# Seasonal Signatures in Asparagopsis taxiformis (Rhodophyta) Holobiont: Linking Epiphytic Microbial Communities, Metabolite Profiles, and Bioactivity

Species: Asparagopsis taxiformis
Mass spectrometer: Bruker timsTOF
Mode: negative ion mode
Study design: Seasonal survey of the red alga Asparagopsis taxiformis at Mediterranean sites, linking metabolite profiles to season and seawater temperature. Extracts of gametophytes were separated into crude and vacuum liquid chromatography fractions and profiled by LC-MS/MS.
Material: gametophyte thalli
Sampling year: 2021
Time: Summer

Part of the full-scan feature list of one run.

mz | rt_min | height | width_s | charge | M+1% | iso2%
882.3528 | 5.70 | 5.8e3 | 15 | - | - | -
888.3470 | 5.70 | 5.7e3 | 16 | - | - | -
478.7361 | 5.70 | 5.3e3 | 7 | - | - | -
466.7182 | 5.70 | 4.6e3 | 10 | - | - | -
480.7343 | 5.70 | 4.2e3 | 13 | - | - | -
246.8259 | 5.70 | 3.8e3 | 21 | - | - | -
551.6130 | 5.70 | 3.1e3 | 7 | - | - | -
422.7104 | 5.70 | 3.1e3 | 11 | - | - | -
476.7374 | 5.70 | 3.0e3 | 7 | - | - | -
698.5003 | 5.70 | 2.9e3 | 10 | - | - | -
336.7546 | 5.70 | 2.9e3 | 11 | - | - | -
880.3556 | 5.70 | 2.6e3 | 11 | - | - | -
532.6732 | 5.70 | 2.5e3 | 16 | - | - | -
622.5030 | 5.70 | 2.3e3 | 15 | - | - | -
504.6376 | 5.70 | 2.2e3 | 18 | - | - | -
164.8991 | 5.70 | 2.2e3 | 23 | - | - | -
414.7188 | 5.70 | 2.1e3 | 7 | - | - | -
890.3432 | 5.70 | 1.9e3 | 7 | - | - | -
624.6001 | 5.70 | 1.9e3 | 21 | - | - | -
696.5016 | 5.70 | 1.8e3 | 11 | - | - | -
546.6313 | 5.70 | 1.8e3 | 8 | - | - | -
648.5179 | 5.70 | 1.7e3 | 10 | - | - | -
292.8459 | 5.70 | 1.6e3 | 46 | - | - | -
340.7498 | 5.70 | 1.5e3 | 17 | - | - | -
323.7608 | 5.70 | 1.1e3 | 16 | - | - | -
402.7059 | 5.74 | 6.0e3 | 11 | - | - | -
612.7195 | 5.74 | 5.9e3 | 8 | - | - | -
608.7226 | 5.74 | 5.7e3 | 8 | - | - | -
496.6882 | 5.74 | 5.1e3 | 8 | - | - | -
469.6889 | 5.74 | 4.4e3 | 7 | - | - | -
404.7038 | 5.74 | 4.3e3 | 11 | - | - | -
692.6446 | 5.74 | 3.7e3 | 11 | - | - | -
690.6469 | 5.74 | 3.5e3 | 11 | - | - | -
400.7075 | 5.74 | 3.3e3 | 11 | - | - | -
467.6911 | 5.74 | 3.0e3 | 7 | - | - | -
494.6906 | 5.74 | 2.9e3 | 6 | - | - | -
549.6151 | 5.74 | 2.9e3 | 8 | - | - | -
688.6476 | 5.74 | 2.2e3 | 8 | - | - | -
606.7244 | 5.74 | 2.2e3 | 8 | - | - | -
694.6425 | 5.74 | 1.9e3 | 7 | - | - | -
416.9027 | 5.74 | 1.5e3 | 8 | - | - | -
580.6963 | 5.74 | 1.4e3 | 15 | - | - | -
451.9222 | 5.76 | 4.4e3 | 8 | - | - | -
532.5708 | 5.76 | 2.6e3 | 6 | - | - | -
588.5989 | 5.76 | 2.3e3 | 13 | - | - | -
518.6724 | 5.76 | 2.1e3 | 26 | - | - | -
458.7553 | 5.76 | 1.1e3 | 8 | - | - | -
718.5224 | 5.78 | 5.6e3 | 11 | - | - | -
716.5242 | 5.78 | 4.3e3 | 9 | - | - | -
720.5173 | 5.78 | 4.2e3 | 11 | - | - | -
594.7268 | 5.78 | 2.5e3 | 19 | - | - | -
480.6929 | 5.78 | 2.4e3 | 10 | - | - | -
590.6101 | 5.78 | 2.2e3 | 24 | - | - | -
500.8029 | 5.78 | 2.0e3 | 25 | - | - | -
596.7237 | 5.78 | 1.9e3 | 11 | - | - | -
284.9768 | 5.78 | 1.4e3 | 10 | - | - | -
602.5947 | 5.80 | 5.3e3 | 15 | - | - | -
530.6763 | 5.80 | 5.3e3 | 9 | - | - | -
598.6026 | 5.80 | 5.3e3 | 9 | - | - | -
604.5929 | 5.80 | 4.5e3 | 15 | - | - | -
390.7468 | 5.80 | 4.3e3 | 8 | - | - | -
600.5976 | 5.80 | 3.9e3 | 11 | - | - | -
388.7493 | 5.80 | 3.9e3 | 9 | - | - | -
496.8076 | 5.80 | 3.8e3 | 8 | - | - | -
498.8048 | 5.80 | 3.4e3 | 8 | - | - | -
722.5079 | 5.80 | 3.3e3 | 11 | - | - | -
678.4954 | 5.80 | 3.0e3 | 16 | - | - | -
606.5906 | 5.80 | 2.5e3 | 17 | - | - | -
556.7472 | 5.80 | 2.4e3 | 8 | - | - | -
620.6031 | 5.80 | 2.4e3 | 21 | - | - | -
802.4304 | 5.80 | 2.1e3 | 6 | - | - | -
606.6377 | 5.80 | 1.8e3 | 25 | - | - | -
556.6077 | 5.80 | 1.3e3 | 9 | - | - | -
286.9751 | 5.80 | 1.3e3 | 6 | - | - | -
934.3353 | 5.83 | 6.8e3 | 9 | - | - | -
564.7321 | 5.83 | 6.7e3 | 8 | - | - | -
930.3396 | 5.83 | 6.7e3 | 9 | - | - | -
568.7290 | 5.83 | 6.2e3 | 8 | - | - | -
676.4960 | 5.83 | 3.6e3 | 13 | - | - | -
928.3410 | 5.83 | 3.3e3 | 7 | - | - | -
406.8081 | 5.83 | 3.1e3 | 28 | - | - | -
562.7354 | 5.83 | 2.8e3 | 9 | - | - | -
616.5928 | 5.83 | 2.8e3 | 10 | - | - | -
936.3332 | 5.83 | 2.5e3 | 7 | - | - | -
454.7602 | 5.83 | 2.5e3 | 8 | - | - | -
614.5941 | 5.83 | 2.4e3 | 12 | - | - | -
578.6643 | 5.83 | 2.4e3 | 11 | - | - | -
558.6046 | 5.83 | 2.4e3 | 23 | - | - | -
580.6603 | 5.83 | 2.3e3 | 9 | - | - | -
622.6024 | 5.83 | 2.1e3 | 15 | - | - | -
456.7581 | 5.83 | 2.1e3 | 17 | - | - | -
618.5925 | 5.83 | 2.1e3 | 25 | - | - | -
450.8857 | 5.83 | 2.1e3 | 17 | - | - | -
264.8194 | 5.83 | 2.0e3 | 8 | - | - | -
608.6360 | 5.83 | 1.9e3 | 31 | - | - | -
467.6663 | 5.83 | 1.8e3 | 11 | - | - | -
210.8872 | 5.83 | 1.7e3 | 11 | - | - | -
614.7365 | 5.83 | 1.7e3 | 24 | - | - | -
598.6839 | 5.83 | 1.6e3 | 9 | - | - | -
560.6492 | 5.83 | 1.6e3 | 7 | - | - | -
239.0929 | 5.86 | 6.6e3 | 8 | - | - | -
590.5812 | 5.86 | 6.6e3 | 8 | - | - | -
596.5758 | 5.86 | 6.5e3 | 8 | - | - | -
311.1865 | 5.86 | 5.7e3 | 8 | - | - | -
664.4968 | 5.86 | 5.5e3 | 9 | - | - | -
666.4940 | 5.86 | 5.4e3 | 8 | - | - | -
625.6513 | 5.86 | 4.8e3 | 27 | - | - | -
623.6525 | 5.86 | 4.3e3 | 21 | - | - | -
149.0973 | 5.86 | 4.3e3 | 8 | - | - | -
380.7142 | 5.86 | 4.2e3 | 10 | - | - | -
682.5095 | 5.86 | 3.9e3 | 9 | - | - | -
183.1026 | 5.86 | 3.6e3 | 7 | - | - | -
684.5083 | 5.86 | 3.4e3 | 9 | - | - | -
578.6752 | 5.86 | 3.1e3 | 10 | - | - | -
195.1027 | 5.86 | 3.0e3 | 8 | - | - | -
662.4986 | 5.86 | 2.8e3 | 9 | - | - | -
494.6406 | 5.86 | 2.7e3 | 13 | - | - | -
668.4919 | 5.86 | 2.7e3 | 7 | - | - | -
686.5087 | 5.86 | 2.5e3 | 8 | - | - | -
262.8212 | 5.86 | 2.3e3 | 7 | - | - | -
472.6532 | 5.86 | 2.3e3 | 8 | - | - | -
464.8028 | 5.86 | 1.9e3 | 7 | - | - | -
610.7373 | 5.86 | 1.8e3 | 21 | - | - | -
562.6474 | 5.86 | 1.7e3 | 7 | - | - | -
502.7479 | 5.86 | 1.7e3 | 19 | - | - | -
384.7403 | 5.86 | 1.7e3 | 7 | - | - | -
496.7532 | 5.86 | 1.5e3 | 21 | - | - | -
462.8050 | 5.86 | 1.5e3 | 7 | - | - | -
702.5284 | 5.89 | 6.8e3 | 8 | - | - | -
170.8451 | 5.89 | 5.4e3 | 69 | - | - | -
704.5272 | 5.89 | 4.9e3 | 7 | - | - | -
700.5303 | 5.89 | 4.6e3 | 9 | - | - | -
576.6789 | 5.89 | 3.4e3 | 8 | - | - | -
640.5276 | 5.89 | 3.2e3 | 7 | - | - | -
418.9174 | 5.89 | 2.6e3 | 8 | - | - | -
698.5307 | 5.89 | 2.4e3 | 6 | - | - | -
642.5252 | 5.89 | 2.1e3 | 14 | - | - | -
574.6828 | 5.89 | 2.0e3 | 6 | - | - | -
580.6739 | 5.89 | 2.0e3 | 13 | - | - | -
644.6007 | 5.89 | 1.7e3 | 17 | - | - | -
309.1713 | 5.89 | 1.3e3 | 12 | - | - | -
174.8411 | 5.91 | 4.8e3 | 79 | - | - | -
416.9199 | 5.91 | 4.7e3 | 10 | - | - | -
446.8597 | 5.91 | 4.1e3 | 5 | - | - | -
480.7947 | 5.91 | 2.9e3 | 6 | - | - | -
414.9222 | 5.91 | 2.9e3 | 9 | - | - | -
702.6329 | 5.91 | 2.5e3 | 8 | - | - | -
519.1430 | 5.91 | 2.3e3 | 5 | - | - | -
334.8388 | 5.91 | 2.2e3 | 17 | - | - | -
514.6985 | 5.91 | 2.1e3 | 26 | - | - | -
548.6515 | 5.91 | 1.4e3 | 5 | - | - | -
544.6544 | 5.93 | 6.5e3 | 8 | - | - | -
560.7776 | 5.93 | 4.8e3 | 9 | - | - | -
546.6531 | 5.93 | 4.4e3 | 8 | - | - | -
542.6574 | 5.93 | 4.3e3 | 11 | 1 | 44 | -
562.7765 | 5.93 | 3.4e3 | 10 | - | - | -
558.7800 | 5.93 | 3.4e3 | 7 | - | - | -
408.8060 | 5.93 | 3.2e3 | 22 | - | - | -
700.6353 | 5.93 | 3.2e3 | 9 | - | - | -
486.7893 | 5.93 | 2.4e3 | 8 | - | - | -
698.6393 | 5.93 | 1.6e3 | 6 | - | - | -
332.8397 | 5.93 | 1.5e3 | 9 | - | - | -
704.6273 | 5.93 | 1.5e3 | 6 | - | - | -
640.6504 | 5.95 | 2.6e3 | 8 | - | - | -
638.6522 | 5.95 | 2.6e3 | 7 | - | - | -
630.6065 | 5.95 | 1.7e3 | 9 | - | - | -
621.6543 | 5.95 | 1.5e3 | 17 | - | - | -
360.7539 | 5.95 | 1.4e3 | 6 | - | - | -
240.7516 | 5.95 | 1.4e3 | 8 | - | - | -
520.7479 | 5.95 | 1.2e3 | 6 | - | - | -
290.9526 | 5.97 | 3.9e3 | 6 | - | - | -
494.8137 | 5.97 | 2.7e3 | 10 | - | - | -
600.6154 | 5.97 | 2.6e3 | 12 | - | - | -
362.7517 | 5.97 | 1.7e3 | 17 | - | - | -
492.8153 | 5.97 | 1.6e3 | 4 | - | - | -
530.8126 | 5.97 | 1.5e3 | 34 | - | - | -
624.7380 | 5.97 | 1.3e3 | 4 | - | - | -
602.6112 | 5.99 | 2.6e3 | 7 | - | - | -
580.7480 | 5.99 | 2.5e3 | 7 | - | - | -
642.6074 | 5.99 | 2.3e3 | 38 | - | - | -
796.5734 | 5.99 | 1.4e3 | 12 | - | - | -
532.8106 | 5.99 | 1.3e3 | 36 | - | - | -
166.9576 | 5.99 | 1.2e3 | 11 | - | - | -
534.7215 | 6.00 | 2.4e3 | 4 | - | - | -
604.6072 | 6.00 | 2.3e3 | 7 | - | - | -
140.9381 | 6.00 | 2.2e3 | 12 | - | - | -
578.7504 | 6.00 | 2.1e3 | 6 | - | - | -
644.6078 | 6.00 | 1.4e3 | 10 | - | - | -
614.7138 | 6.00 | 1.2e3 | 6 | - | - | -
166.0513 | 6.02 | 3.8e3 | 8 | - | - | -
536.7196 | 6.02 | 2.8e3 | 4 | - | - | -
640.5999 | 6.02 | 2.6e3 | 76 | - | - | -
538.7187 | 6.02 | 2.2e3 | 6 | - | - | -
364.7491 | 6.02 | 1.9e3 | 18 | - | - | -
698.6498 | 6.02 | 1.9e3 | 12 | - | - | -
606.6069 | 6.02 | 1.8e3 | 5 | - | - | -
288.7374 | 6.02 | 1.7e3 | 9 | - | - | -
576.7538 | 6.02 | 1.4e3 | 5 | - | - | -
770.4206 | 6.04 | 6.5e3 | 10 | - | - | -
185.1548 | 6.04 | 5.0e3 | 6 | - | - | -
722.4347 | 6.04 | 4.8e3 | 8 | - | - | -
724.4322 | 6.04 | 4.7e3 | 8 | - | - | -
642.5093 | 6.04 | 4.2e3 | 8 | - | - | -
686.9514 | 6.04 | 2.8e3 | 12 | - | - | -
644.5076 | 6.04 | 2.5e3 | 7 | - | - | -
398.7513 | 6.04 | 2.1e3 | 7 | - | - | -
284.7405 | 6.04 | 1.9e3 | 19 | - | - | -
448.8432 | 6.04 | 1.3e3 | 5 | - | - | -
772.4186 | 6.06 | 4.7e3 | 9 | - | - | -
482.6736 | 6.06 | 4.6e3 | 10 | - | - | -
768.4234 | 6.06 | 4.3e3 | 12 | - | - | -
335.2233 | 6.06 | 3.7e3 | 14 | - | - | -
684.9525 | 6.06 | 2.7e3 | 10 | - | - | -
202.9175 | 6.06 | 2.7e3 | 10 | - | - | -
200.9192 | 6.06 | 2.7e3 | 12 | - | - | -
726.4305 | 6.06 | 2.7e3 | 9 | - | - | -
400.8681 | 6.06 | 2.6e3 | 55 | - | - | -
720.4362 | 6.06 | 2.6e3 | 7 | - | - | -
694.7780 | 6.06 | 2.5e3 | 4 | - | - | -
578.7326 | 6.06 | 2.4e3 | 14 | - | - | -
634.6030 | 6.06 | 2.0e3 | 27 | - | - | -
690.4952 | 6.06 | 1.9e3 | 5 | - | - | -
774.4168 | 6.06 | 1.9e3 | 7 | - | - | -
292.8141 | 6.06 | 1.8e3 | 9 | - | - | -
610.5875 | 6.06 | 1.7e3 | 7 | - | - | -
605.0271 | 6.06 | 1.6e3 | 8 | - | - | -
536.8040 | 6.06 | 1.6e3 | 5 | - | - | -
290.8171 | 6.06 | 1.5e3 | 7 | - | - | -
372.7545 | 6.06 | 1.4e3 | 33 | - | - | -
632.6042 | 6.06 | 1.3e3 | 14 | - | - | -
660.6558 | 6.07 | 6.3e3 | 7 | - | - | -
658.6562 | 6.07 | 5.8e3 | 7 | - | - | -
714.5283 | 6.07 | 3.6e3 | 22 | - | - | -
656.6578 | 6.07 | 3.3e3 | 6 | - | - | -
662.6533 | 6.07 | 3.2e3 | 7 | - | - | -
688.4990 | 6.07 | 2.0e3 | 12 | - | - | -
580.7296 | 6.07 | 1.7e3 | 7 | - | - | -
608.5902 | 6.07 | 1.6e3 | 7 | - | - | -
458.8092 | 6.07 | 1.6e3 | 18 | - | - | -
284.9773 | 6.07 | 1.4e3 | 4 | - | - | -
416.7215 | 6.09 | 6.6e3 | 7 | - | - | -
414.7239 | 6.09 | 5.4e3 | 9 | - | - | -
418.7186 | 6.09 | 4.0e3 | 7 | - | - | -
510.6697 | 6.09 | 4.0e3 | 6 | - | - | -
508.6708 | 6.09 | 2.9e3 | 5 | - | - | -
512.6673 | 6.09 | 2.9e3 | 5 | - | - | -
712.5306 | 6.09 | 2.4e3 | 26 | - | - | -
412.7263 | 6.09 | 1.9e3 | 5 | - | - | -
695.6387 | 6.09 | 1.8e3 | 6 | - | - | -
693.6404 | 6.09 | 1.8e3 | 5 | - | - | -
542.9522 | 6.11 | 4.2e3 | 20 | - | - | -
594.6737 | 6.11 | 2.6e3 | 11 | - | - | -
544.9504 | 6.11 | 2.4e3 | 19 | - | - | -
613.7143 | 6.11 | 2.3e3 | 6 | - | - | -
209.1551 | 6.11 | 2.1e3 | 12 | - | - | -
568.6295 | 6.11 | 1.9e3 | 11 | - | - | -
638.5134 | 6.11 | 1.7e3 | 12 | - | - | -
350.8705 | 6.11 | 1.3e3 | 10 | - | - | -
764.5462 | 6.14 | 5.5e3 | 9 | - | - | -
766.5439 | 6.14 | 4.5e3 | 7 | - | - | -
762.5478 | 6.14 | 4.5e3 | 7 | - | - | -
476.8700 | 6.14 | 4.1e3 | 7 | - | - | -
239.1289 | 6.14 | 3.9e3 | 8 | - | - | -
596.6729 | 6.14 | 2.4e3 | 14 | - | - | -
768.5417 | 6.14 | 2.3e3 | 5 | - | - | -
540.9540 | 6.14 | 2.3e3 | 18 | - | - | -
598.6184 | 6.14 | 2.0e3 | 5 | - | - | -
566.6324 | 6.14 | 1.9e3 | 10 | - | - | -
514.8160 | 6.14 | 1.3e3 | 10 | - | - | -
252.7518 | 6.16 | 5.0e3 | 9 | - | - | -
732.9390 | 6.16 | 4.7e3 | 12 | - | - | -
250.7538 | 6.16 | 4.5e3 | 9 | - | - | -
496.8283 | 6.16 | 4.2e3 | 12 | - | - | -
776.5799 | 6.16 | 4.0e3 | 6 | - | - | -
421.8003 | 6.16 | 3.7e3 | 6 | - | - | -
194.0825 | 6.16 | 3.7e3 | 6 | - | - | -
784.5721 | 6.16 | 3.6e3 | 6 | - | - | -
686.5064 | 6.16 | 3.0e3 | 9 | - | - | -
494.8310 | 6.16 | 2.5e3 | 9 | - | - | -
582.6443 | 6.18 | 5.2e3 | 8 | - | - | -
580.6471 | 6.18 | 4.5e3 | 9 | - | - | -
684.5168 | 6.18 | 4.5e3 | 17 | - | - | -
498.8255 | 6.18 | 3.5e3 | 9 | - | - | -
502.7185 | 6.18 | 3.1e3 | 10 | - | - | -
578.6499 | 6.18 | 2.7e3 | 8 | - | - | -
620.7418 | 6.18 | 2.6e3 | 15 | - | - | -
584.6428 | 6.18 | 2.5e3 | 8 | - | - | -
696.4998 | 6.18 | 2.2e3 | 10 | - | - | -
700.5014 | 6.18 | 2.1e3 | 10 | - | - | -
416.7630 | 6.18 | 1.9e3 | 8 | - | - | -
199.8300 | 6.18 | 1.8e3 | 6 | - | - | -
282.9576 | 6.18 | 1.7e3 | 11 | - | - | -
700.6381 | 6.18 | 1.7e3 | 12 | - | - | -
301.8078 | 6.18 | 1.6e3 | 8 | - | - | -
222.9149 | 6.18 | 1.6e3 | 50 | - | - | -
516.8173 | 6.18 | 1.5e3 | 11 | - | - | -
252.8331 | 6.21 | 7.0e3 | 6 | - | - | -
300.8188 | 6.21 | 6.8e3 | 6 | - | - | -
296.8228 | 6.21 | 6.5e3 | 6 | - | - | -
522.9431 | 6.21 | 6.4e3 | 14 | - | - | -
500.7204 | 6.21 | 4.1e3 | 11 | - | - | -
556.6110 | 6.21 | 4.1e3 | 6 | - | - | -
554.6138 | 6.21 | 4.0e3 | 6 | - | - | -
538.6997 | 6.21 | 3.4e3 | 12 | - | - | -
412.7695 | 6.21 | 3.3e3 | 6 | - | - | -
254.8307 | 6.21 | 3.3e3 | 6 | - | - | -
498.7218 | 6.21 | 3.3e3 | 11 | - | - | -
250.8350 | 6.21 | 3.1e3 | 6 | - | - | -
686.5156 | 6.21 | 3.1e3 | 9 | - | - | -
562.7028 | 6.21 | 3.1e3 | 11 | - | - | -
524.6890 | 6.21 | 2.9e3 | 6 | - | - | -
698.5002 | 6.21 | 2.8e3 | 13 | - | - | -
798.5844 | 6.21 | 2.6e3 | 10 | - | - | -
558.6074 | 6.21 | 2.5e3 | 9 | - | - | -
602.5990 | 6.21 | 2.3e3 | 12 | - | - | -
564.7011 | 6.21 | 2.3e3 | 17 | - | - | -
800.5831 | 6.21 | 2.2e3 | 13 | - | - | -
796.5860 | 6.21 | 2.1e3 | 11 | - | - | -
580.7466 | 6.21 | 2.1e3 | 6 | - | - | -
622.6038 | 6.21 | 1.9e3 | 14 | - | - | -
610.6223 | 6.21 | 1.5e3 | 13 | - | - | -
604.5946 | 6.21 | 1.4e3 | 10 | - | - | -
588.6984 | 6.24 | 6.6e3 | 7 | - | - | -
592.6945 | 6.24 | 6.3e3 | 8 | - | - | -
206.1551 | 6.24 | 5.3e3 | 8 | - | - | -
327.9480 | 6.24 | 5.3e3 | 7 | - | - | -
726.5460 | 6.24 | 5.3e3 | 11 | - | - | -
572.5029 | 6.24 | 5.2e3 | 11 | - | - | -
574.5007 | 6.24 | 4.0e3 | 11 | - | - | -
764.4434 | 6.24 | 3.9e3 | 12 | - | - | -
570.5048 | 6.24 | 3.9e3 | 10 | - | - | -
588.5971 | 6.24 | 3.6e3 | 14 | - | - | -
762.4438 | 6.24 | 2.7e3 | 12 | - | - | -
724.5480 | 6.24 | 2.5e3 | 11 | - | - | -
586.7023 | 6.24 | 2.0e3 | 8 | - | - | -
668.5205 | 6.24 | 1.9e3 | 7 | - | - | -
392.8801 | 6.24 | 1.6e3 | 12 | - | - | -
177.0922 | 6.24 | 1.5e3 | 11 | - | - | -
590.5970 | 6.27 | 6.9e3 | 10 | - | - | -
730.5425 | 6.27 | 5.3e3 | 9 | - | - | -
122.9677 | 6.27 | 5.1e3 | 162 | - | - | -
277.1448 | 6.27 | 4.3e3 | 9 | - | - | -
646.6400 | 6.27 | 3.9e3 | 7 | - | - | -
644.6432 | 6.27 | 3.3e3 | 8 | - | - | -
618.6608 | 6.27 | 2.8e3 | 17 | - | - | -
634.5868 | 6.27 | 2.5e3 | 16 | - | - | -
312.9146 | 6.27 | 2.2e3 | 82 | - | - | -
642.6481 | 6.27 | 2.2e3 | 14 | - | - | -
732.5415 | 6.27 | 2.1e3 | 11 | - | - | -
318.7422 | 6.27 | 2.0e3 | 12 | - | - | -
320.7411 | 6.27 | 1.7e3 | 12 | - | - | -
332.8394 | 6.27 | 1.5e3 | 18 | - | - | -
430.9326 | 6.30 | 4.5e3 | 8 | - | - | -
696.6017 | 6.30 | 3.6e3 | 10 | - | - | -
546.7274 | 6.30 | 3.5e3 | 13 | - | - | -
698.5995 | 6.30 | 3.5e3 | 8 | - | - | -
580.7062 | 6.30 | 2.8e3 | 13 | - | - | -
462.8054 | 6.30 | 2.5e3 | 25 | - | - | -
668.6447 | 6.30 | 2.5e3 | 18 | - | - | -
508.6588 | 6.30 | 2.1e3 | 9 | - | - | -
532.8467 | 6.30 | 2.0e3 | 8 | - | - | -
700.5992 | 6.30 | 1.9e3 | 8 | - | - | -
580.7252 | 6.30 | 1.8e3 | 12 | - | - | -
296.9772 | 6.32 | 4.8e3 | 7 | - | - | -
258.9803 | 6.32 | 4.8e3 | 7 | - | - | -
380.8989 | 6.32 | 4.0e3 | 8 | - | - | -
578.7097 | 6.32 | 3.8e3 | 13 | - | - | -
576.7124 | 6.32 | 3.5e3 | 10 | - | - | -
100.9872 | 6.32 | 3.5e3 | 89 | - | - | -
670.6427 | 6.32 | 3.3e3 | 17 | - | - | -
432.7580 | 6.32 | 2.7e3 | 44 | - | - | -
380.8809 | 6.32 | 2.7e3 | 18 | - | - | -
574.7192 | 6.32 | 2.4e3 | 17 | - | - | -
588.7353 | 6.32 | 2.0e3 | 6 | - | - | -
824.5299 | 6.32 | 1.8e3 | 7 | - | - | -
590.7316 | 6.32 | 1.8e3 | 9 | - | - | -
546.6636 | 6.32 | 1.7e3 | 31 | - | - | -
830.5250 | 6.32 | 1.6e3 | 5 | - | - | -
440.8605 | 6.32 | 1.4e3 | 32 | - | - | -
211.0877 | 6.34 | 5.5e3 | 6 | - | - | -
256.9821 | 6.34 | 5.3e3 | 7 | - | - | -
608.6895 | 6.34 | 5.1e3 | 9 | 1 | 31 | 103
136.9244 | 6.34 | 4.6e3 | 7 | - | - | -
138.9227 | 6.34 | 4.5e3 | 5 | - | - | -
760.5149 | 6.34 | 4.3e3 | 8 | - | - | -
376.9033 | 6.34 | 4.0e3 | 8 | - | - | -
758.5183 | 6.34 | 3.7e3 | 8 | - | - | -
298.9751 | 6.34 | 3.4e3 | 5 | - | - | -
828.5276 | 6.34 | 3.3e3 | 9 | - | - | -
462.8225 | 6.34 | 3.0e3 | 12 | - | - | -
826.5288 | 6.34 | 3.0e3 | 8 | - | - | -
223.0281 | 6.34 | 2.9e3 | 6 | - | - | -
456.8291 | 6.34 | 2.8e3 | 8 | - | - | -
764.5112 | 6.34 | 1.8e3 | 9 | - | - | -
612.6867 | 6.34 | 1.6e3 | 7 | - | - | -
164.9962 | 6.34 | 1.4e3 | 9 | - | - | -
674.6519 | 6.36 | 4.4e3 | 9 | - | - | -
676.6503 | 6.36 | 4.2e3 | 10 | - | - | -
762.5129 | 6.36 | 3.9e3 | 6 | - | - | -
516.7983 | 6.36 | 3.5e3 | 9 | - | - | -
